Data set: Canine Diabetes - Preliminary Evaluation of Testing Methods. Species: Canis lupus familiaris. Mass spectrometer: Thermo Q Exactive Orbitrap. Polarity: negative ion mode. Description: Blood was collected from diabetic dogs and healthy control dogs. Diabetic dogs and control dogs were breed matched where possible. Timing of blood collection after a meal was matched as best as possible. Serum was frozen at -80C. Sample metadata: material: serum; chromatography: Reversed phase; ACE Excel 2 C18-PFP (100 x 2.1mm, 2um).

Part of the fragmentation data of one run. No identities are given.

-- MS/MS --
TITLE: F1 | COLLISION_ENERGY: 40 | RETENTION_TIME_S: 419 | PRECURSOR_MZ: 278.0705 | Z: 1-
# Mass;INTENSITY
72.9923;260
79.9570;337
124.0073;336
132.0574;191
270.1109;263
278.0702;999

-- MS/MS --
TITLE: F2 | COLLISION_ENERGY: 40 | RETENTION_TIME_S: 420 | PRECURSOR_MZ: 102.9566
# Mass;INTENSITY
59.0131;999
74.9615;90
92.0858;32

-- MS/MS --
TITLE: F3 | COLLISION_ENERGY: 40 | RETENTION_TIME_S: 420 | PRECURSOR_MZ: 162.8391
# Mass;INTENSITY
58.0654;26
58.9994;30
94.9251;26
94.9808;50
108.9377;30
118.9924;209
124.8806;24
162.8389;999

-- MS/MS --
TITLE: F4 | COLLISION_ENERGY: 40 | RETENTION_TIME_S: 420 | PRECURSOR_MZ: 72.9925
# Mass;INTENSITY
54.9552;14
69.3100;15
72.9926;999

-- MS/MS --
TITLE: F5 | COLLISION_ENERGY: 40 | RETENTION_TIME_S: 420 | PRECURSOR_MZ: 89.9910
# Mass;INTENSITY
60.9924;999
61.9958;47
89.9910;50

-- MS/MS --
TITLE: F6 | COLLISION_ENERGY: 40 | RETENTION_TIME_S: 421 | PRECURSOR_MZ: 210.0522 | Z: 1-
# Mass;INTENSITY
83.9453;612
90.1078;553
92.0848;999
110.9347;607
130.8844;593

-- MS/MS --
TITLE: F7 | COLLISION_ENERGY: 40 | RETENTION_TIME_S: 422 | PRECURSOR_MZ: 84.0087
# Mass;INTENSITY
57.9966;515
68.0008;999

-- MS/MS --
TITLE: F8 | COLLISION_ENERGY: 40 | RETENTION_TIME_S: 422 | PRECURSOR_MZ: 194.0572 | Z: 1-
# Mass;INTENSITY
66.0099;850
79.9069;974
92.0831;942
95.8006;946
109.3405;999
112.3697;913
122.5158;876

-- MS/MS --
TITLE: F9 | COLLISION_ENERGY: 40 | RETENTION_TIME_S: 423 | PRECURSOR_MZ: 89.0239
# Mass;INTENSITY
60.9924;999
89.0241;46

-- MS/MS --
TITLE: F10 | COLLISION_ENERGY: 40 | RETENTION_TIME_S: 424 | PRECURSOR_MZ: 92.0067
# Mass;INTENSITY
65.0139;999

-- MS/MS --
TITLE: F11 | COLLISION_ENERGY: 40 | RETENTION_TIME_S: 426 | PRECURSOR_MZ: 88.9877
# Mass;INTENSITY
60.9924;999
88.9876;637

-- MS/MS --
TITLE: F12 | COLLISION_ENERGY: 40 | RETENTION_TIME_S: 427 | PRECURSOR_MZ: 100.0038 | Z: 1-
# Mass;INTENSITY
72.9925;999
100.0037;121

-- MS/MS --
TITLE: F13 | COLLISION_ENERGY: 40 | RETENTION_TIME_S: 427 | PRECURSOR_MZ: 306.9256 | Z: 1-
# Mass;INTENSITY
90.9708;257
92.0823;36
102.9566;54
144.9457;999
216.9306;133

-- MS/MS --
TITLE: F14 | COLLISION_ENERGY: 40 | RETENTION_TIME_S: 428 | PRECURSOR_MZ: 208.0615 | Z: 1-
# Mass;INTENSITY
74.0245;999
78.9589;282
88.9879;271
92.0844;201
108.9374;348
116.1534;173
124.9543;182
136.9323;675
147.0207;153

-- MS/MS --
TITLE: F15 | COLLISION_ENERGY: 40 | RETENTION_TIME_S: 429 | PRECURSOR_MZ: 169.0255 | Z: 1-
# Mass;INTENSITY
68.9952;189
80.8901;87
86.0242;194
102.9567;146
114.9518;378
126.8813;999

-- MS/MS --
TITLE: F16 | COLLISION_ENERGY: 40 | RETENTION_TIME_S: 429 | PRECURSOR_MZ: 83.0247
# Mass;INTENSITY
68.0010;11
83.0247;999

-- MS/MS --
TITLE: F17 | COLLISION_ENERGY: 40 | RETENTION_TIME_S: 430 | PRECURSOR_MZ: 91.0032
# Mass;INTENSITY
52.1288;781
52.6704;666
62.1542;719
66.0111;697
68.8130;660
72.9928;999

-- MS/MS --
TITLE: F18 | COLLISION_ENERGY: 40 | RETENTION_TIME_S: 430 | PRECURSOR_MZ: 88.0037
# Mass;INTENSITY
60.9924;999
64.0402;48
88.0037;211

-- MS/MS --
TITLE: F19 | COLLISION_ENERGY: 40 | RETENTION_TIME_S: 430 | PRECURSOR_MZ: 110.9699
# Mass;INTENSITY
65.9979;949
67.0295;428
68.0136;999
78.9586;272

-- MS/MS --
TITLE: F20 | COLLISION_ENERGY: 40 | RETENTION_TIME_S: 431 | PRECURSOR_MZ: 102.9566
# Mass;INTENSITY
57.0338;44
59.0132;999
74.9615;116
92.0833;44
102.9566;33

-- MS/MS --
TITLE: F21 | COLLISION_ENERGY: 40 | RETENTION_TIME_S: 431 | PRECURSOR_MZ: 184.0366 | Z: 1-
# Mass;INTENSITY
51.4190;882
53.8651;835
57.5469;830
70.5585;812
72.9925;999
82.0978;855
88.0036;857

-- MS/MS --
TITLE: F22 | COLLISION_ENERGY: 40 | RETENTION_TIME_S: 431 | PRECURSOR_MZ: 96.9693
# Mass;INTENSITY
78.9585;999
96.9691;180

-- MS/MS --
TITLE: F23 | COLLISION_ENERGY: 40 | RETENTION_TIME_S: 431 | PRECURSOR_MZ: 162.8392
# Mass;INTENSITY
63.0235;20
73.0267;18
79.0340;19
118.9928;153
121.0519;33
162.8391;999

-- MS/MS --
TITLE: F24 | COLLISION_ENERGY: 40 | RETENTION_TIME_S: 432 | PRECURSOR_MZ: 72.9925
# Mass;INTENSITY
56.9076;27
69.6109;21
72.9927;999

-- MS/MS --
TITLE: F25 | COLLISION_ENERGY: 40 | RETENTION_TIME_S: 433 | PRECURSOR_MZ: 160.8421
# Mass;INTENSITY
55.0708;18
59.0131;31
71.0135;25
73.0289;68
83.0138;23
85.0294;31
104.9858;23
117.9881;18
132.9807;22
134.0350;19
160.8422;999

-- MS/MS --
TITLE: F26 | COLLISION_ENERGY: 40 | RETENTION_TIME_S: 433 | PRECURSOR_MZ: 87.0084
# Mass;INTENSITY
55.6924;44
81.3053;40
87.0084;999

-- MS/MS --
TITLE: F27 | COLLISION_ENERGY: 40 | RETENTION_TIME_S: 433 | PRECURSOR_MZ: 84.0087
# Mass;INTENSITY
68.0011;999

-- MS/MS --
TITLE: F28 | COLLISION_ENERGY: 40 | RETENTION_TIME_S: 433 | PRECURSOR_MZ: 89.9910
# Mass;INTENSITY
60.9924;999
61.9958;41
89.9912;51

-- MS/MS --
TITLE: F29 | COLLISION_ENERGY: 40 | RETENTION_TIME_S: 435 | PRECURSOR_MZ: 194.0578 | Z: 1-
# Mass;INTENSITY
53.9411;775
57.9744;749
62.0243;799
79.9568;759
81.0368;723
88.9886;738
92.0861;884
103.9510;939
107.0286;738
118.9368;999
122.1121;727
123.0919;737
130.0180;717
150.1754;768
153.9919;674
156.0647;803
162.0581;863
181.1259;822
182.9057;824
184.8281;947
187.1664;834
192.1168;776

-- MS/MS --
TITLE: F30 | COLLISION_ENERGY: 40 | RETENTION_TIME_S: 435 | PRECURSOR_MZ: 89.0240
# Mass;INTENSITY
60.9924;999
89.0239;63

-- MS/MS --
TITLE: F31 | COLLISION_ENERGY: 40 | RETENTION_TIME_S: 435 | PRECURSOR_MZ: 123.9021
# Mass;INTENSITY
65.0141;16
82.0410;21
82.8686;18
109.0037;41
123.9023;999

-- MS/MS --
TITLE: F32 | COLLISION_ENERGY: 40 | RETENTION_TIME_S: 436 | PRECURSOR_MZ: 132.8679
# Mass;INTENSITY
71.0133;16
78.9588;5
92.0839;6
96.9695;6
132.8680;999

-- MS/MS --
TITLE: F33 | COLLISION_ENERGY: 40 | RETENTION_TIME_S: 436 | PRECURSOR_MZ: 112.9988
# Mass;INTENSITY
68.9952;999

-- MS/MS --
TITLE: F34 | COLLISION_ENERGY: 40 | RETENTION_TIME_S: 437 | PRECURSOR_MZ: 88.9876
# Mass;INTENSITY
60.9925;999
88.9876;675

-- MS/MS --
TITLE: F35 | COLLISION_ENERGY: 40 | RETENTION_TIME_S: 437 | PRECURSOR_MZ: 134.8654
# Mass;INTENSITY
79.9569;13
134.8656;999

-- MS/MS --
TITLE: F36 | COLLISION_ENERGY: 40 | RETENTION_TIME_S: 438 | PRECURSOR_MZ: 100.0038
# Mass;INTENSITY
72.9925;999
100.0038;158

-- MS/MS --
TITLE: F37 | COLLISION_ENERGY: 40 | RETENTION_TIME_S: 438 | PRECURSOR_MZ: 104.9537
# Mass;INTENSITY
57.4210;676
74.7704;700
76.9586;999
102.1464;750
102.4261;699

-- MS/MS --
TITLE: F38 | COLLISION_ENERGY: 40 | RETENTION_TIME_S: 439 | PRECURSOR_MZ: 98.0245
# Mass;INTENSITY
78.9586;999
98.0244;122

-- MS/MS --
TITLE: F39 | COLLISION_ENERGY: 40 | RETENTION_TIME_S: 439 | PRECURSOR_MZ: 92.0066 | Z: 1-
# Mass;INTENSITY
65.0139;999

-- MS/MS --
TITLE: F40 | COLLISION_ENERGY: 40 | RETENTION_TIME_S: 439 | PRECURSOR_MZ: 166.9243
# Mass;INTENSITY
69.0091;77
110.9346;384
138.9295;999

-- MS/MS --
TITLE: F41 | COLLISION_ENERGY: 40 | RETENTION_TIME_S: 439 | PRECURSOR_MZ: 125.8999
# Mass;INTENSITY
65.9980;47
67.0300;38
81.0643;30
88.9299;32
95.9202;34
98.0244;34
125.9000;999

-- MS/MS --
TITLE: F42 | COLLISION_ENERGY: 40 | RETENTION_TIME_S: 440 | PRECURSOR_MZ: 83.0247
# Mass;INTENSITY
68.0009;16
83.0247;999

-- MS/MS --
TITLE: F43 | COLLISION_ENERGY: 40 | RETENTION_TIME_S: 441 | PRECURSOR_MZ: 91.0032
# Mass;INTENSITY
65.0139;999
88.5114;490

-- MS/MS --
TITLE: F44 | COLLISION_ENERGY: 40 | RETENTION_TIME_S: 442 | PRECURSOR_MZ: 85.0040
# Mass;INTENSITY
50.8948;5
57.9927;53
69.0339;10
85.0039;999

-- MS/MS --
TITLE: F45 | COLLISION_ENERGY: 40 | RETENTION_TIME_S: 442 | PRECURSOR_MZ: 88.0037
# Mass;INTENSITY
60.9924;999
88.0038;250

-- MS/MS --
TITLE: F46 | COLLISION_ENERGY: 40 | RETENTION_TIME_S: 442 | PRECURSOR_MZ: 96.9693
# Mass;INTENSITY
78.9585;999
96.9691;168

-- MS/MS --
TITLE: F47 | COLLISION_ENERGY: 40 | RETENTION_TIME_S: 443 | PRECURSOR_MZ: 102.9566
# Mass;INTENSITY
57.0342;47
59.0131;999
74.0240;38
74.9615;83
92.0806;36
92.0853;61

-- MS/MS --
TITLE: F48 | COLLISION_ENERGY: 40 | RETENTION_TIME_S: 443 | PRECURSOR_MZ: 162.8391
# Mass;INTENSITY
65.9982;25
86.0720;27
118.9929;256
126.0309;27
162.8390;999

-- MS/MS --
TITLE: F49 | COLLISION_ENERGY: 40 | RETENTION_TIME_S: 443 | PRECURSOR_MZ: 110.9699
# Mass;INTENSITY
65.9980;596
66.0303;426
67.0106;475
68.0138;999
78.9591;747
92.0844;500

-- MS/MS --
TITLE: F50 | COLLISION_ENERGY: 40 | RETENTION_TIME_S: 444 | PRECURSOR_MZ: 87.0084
# Mass;INTENSITY
55.1407;49
57.6205;49
59.0131;73
78.7821;46
80.4339;48
87.0083;999

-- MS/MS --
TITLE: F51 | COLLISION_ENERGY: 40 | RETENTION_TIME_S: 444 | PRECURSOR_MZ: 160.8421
# Mass;INTENSITY
59.0130;27
70.9656;21
73.0289;34
92.0828;25
102.8679;22
104.9862;33
132.9814;28
160.8424;999

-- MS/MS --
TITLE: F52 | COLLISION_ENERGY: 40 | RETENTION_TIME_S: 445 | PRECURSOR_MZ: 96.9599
# Mass;INTENSITY
78.9585;600
79.9568;50
96.9600;999

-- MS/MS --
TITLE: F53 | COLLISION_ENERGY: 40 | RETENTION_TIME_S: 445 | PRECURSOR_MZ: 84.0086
# Mass;INTENSITY
59.9332;509
68.0008;999
77.9831;514

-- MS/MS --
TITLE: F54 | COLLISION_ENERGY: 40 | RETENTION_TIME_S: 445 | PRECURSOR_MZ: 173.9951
# Mass;INTENSITY
79.9569;121
85.0656;32
90.9711;51
93.0345;999
94.0375;251
118.9665;994
146.9611;928
173.9944;61

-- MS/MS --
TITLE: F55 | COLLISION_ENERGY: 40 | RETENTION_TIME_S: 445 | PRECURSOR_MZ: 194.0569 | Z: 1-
# Mass;INTENSITY
60.6440;509
68.6605;569
92.0826;758
92.0874;532
96.9600;999
101.7303;574
126.5985;532
156.2759;566
190.5686;659

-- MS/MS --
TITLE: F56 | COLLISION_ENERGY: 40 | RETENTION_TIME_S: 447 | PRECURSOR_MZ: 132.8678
# Mass;INTENSITY
71.0132;16
78.9585;9
85.0656;10
86.0690;16
96.9692;38
132.8680;999

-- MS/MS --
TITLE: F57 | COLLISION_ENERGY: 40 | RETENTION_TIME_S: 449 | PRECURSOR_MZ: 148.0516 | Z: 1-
# Mass;INTENSITY
65.0137;392
76.9586;649
76.9693;457
86.0243;639
88.9879;967
92.0836;655
118.9654;549
120.9547;999
137.1584;535
148.0514;481

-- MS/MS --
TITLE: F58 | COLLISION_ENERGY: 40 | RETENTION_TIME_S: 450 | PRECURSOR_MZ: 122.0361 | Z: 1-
# Mass;INTENSITY
61.9879;947
79.0298;368
92.0841;440
95.0249;238
122.0345;999

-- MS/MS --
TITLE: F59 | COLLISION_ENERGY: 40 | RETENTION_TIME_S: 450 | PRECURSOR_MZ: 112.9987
# Mass;INTENSITY
68.9952;999

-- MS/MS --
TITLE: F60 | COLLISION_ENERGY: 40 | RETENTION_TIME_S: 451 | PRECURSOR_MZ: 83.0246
# Mass;INTENSITY
68.0008;14
83.0246;999
